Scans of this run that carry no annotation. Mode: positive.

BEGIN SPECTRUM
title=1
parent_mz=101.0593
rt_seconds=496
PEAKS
101.060(1.000)
88.993(0.289)
78.918(0.051)
END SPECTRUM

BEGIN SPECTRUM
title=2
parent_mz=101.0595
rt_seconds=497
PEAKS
101.059(1.000)
97.997(0.159)
88.990(0.047)
END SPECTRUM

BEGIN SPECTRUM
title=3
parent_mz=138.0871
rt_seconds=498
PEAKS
138.088(1.000)
125.012(0.140)
118.961(0.104)
121.063(0.101)
98.063(0.094)
109.066(0.086)
122.072(0.086)
83.053(0.083)
115.949(0.072)
END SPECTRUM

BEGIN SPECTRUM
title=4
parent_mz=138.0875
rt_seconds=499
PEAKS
138.089(1.000)
116.955(0.162)
120.036(0.162)
81.048(0.145)
122.073(0.128)
119.913(0.106)
110.060(0.095)
123.055(0.089)
END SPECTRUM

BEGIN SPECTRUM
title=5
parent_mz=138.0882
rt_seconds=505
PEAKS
138.087(1.000)
121.067(0.131)
122.080(0.093)
116.946(0.087)
97.066(0.044)
END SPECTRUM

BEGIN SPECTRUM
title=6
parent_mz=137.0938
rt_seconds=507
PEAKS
137.094(1.000)
97.066(0.125)
122.071(0.104)
135.075(0.101)
96.059(0.094)
116.959(0.090)
122.036(0.090)
129.982(0.090)
109.068(0.087)
117.940(0.076)
114.892(0.059)
95.048(0.056)
121.063(0.052)
END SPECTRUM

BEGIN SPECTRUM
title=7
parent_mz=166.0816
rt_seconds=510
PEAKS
166.082(1.000)
124.075(0.848)
125.069(0.154)
84.039(0.081)
123.077(0.065)
148.074(0.051)
126.056(0.038)
121.073(0.032)
124.037(0.028)
80.939(0.025)
81.036(0.025)
END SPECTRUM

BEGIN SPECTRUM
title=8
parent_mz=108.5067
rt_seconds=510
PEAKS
108.069(1.000)
END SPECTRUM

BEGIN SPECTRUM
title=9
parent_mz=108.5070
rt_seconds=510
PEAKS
107.004(1.000)
END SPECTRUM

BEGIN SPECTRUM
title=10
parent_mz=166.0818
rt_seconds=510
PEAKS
124.074(1.000)
166.082(0.791)
125.064(0.172)
124.051(0.156)
84.036(0.089)
83.055(0.085)
148.072(0.083)
120.933(0.052)
84.055(0.050)
80.042(0.041)
85.043(0.041)
107.995(0.037)
127.077(0.033)
139.111(0.033)
150.048(0.033)
139.068(0.031)
150.093(0.024)
123.078(0.022)
END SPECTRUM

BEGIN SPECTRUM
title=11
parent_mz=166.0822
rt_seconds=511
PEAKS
166.081(1.000)
124.075(0.920)
149.058(0.113)
125.074(0.093)
84.036(0.083)
83.051(0.066)
150.057(0.065)
125.063(0.056)
148.071(0.052)
123.080(0.044)
120.071(0.037)
109.031(0.032)
122.052(0.026)
137.067(0.025)
138.071(0.025)
80.940(0.024)
108.057(0.024)
END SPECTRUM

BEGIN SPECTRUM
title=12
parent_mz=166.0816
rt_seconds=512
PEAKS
124.076(1.000)
166.081(0.833)
125.061(0.183)
148.073(0.158)
123.078(0.069)
107.056(0.062)
149.057(0.057)
126.068(0.051)
84.036(0.045)
80.036(0.044)
81.027(0.043)
84.054(0.032)
151.069(0.029)
125.038(0.027)
126.044(0.027)
121.062(0.026)
150.055(0.026)
141.035(0.025)
END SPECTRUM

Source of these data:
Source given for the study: Escherichia coli
Mass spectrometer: maXis 4G
Sample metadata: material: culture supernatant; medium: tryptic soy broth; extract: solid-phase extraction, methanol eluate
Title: AMG Bloom Attack
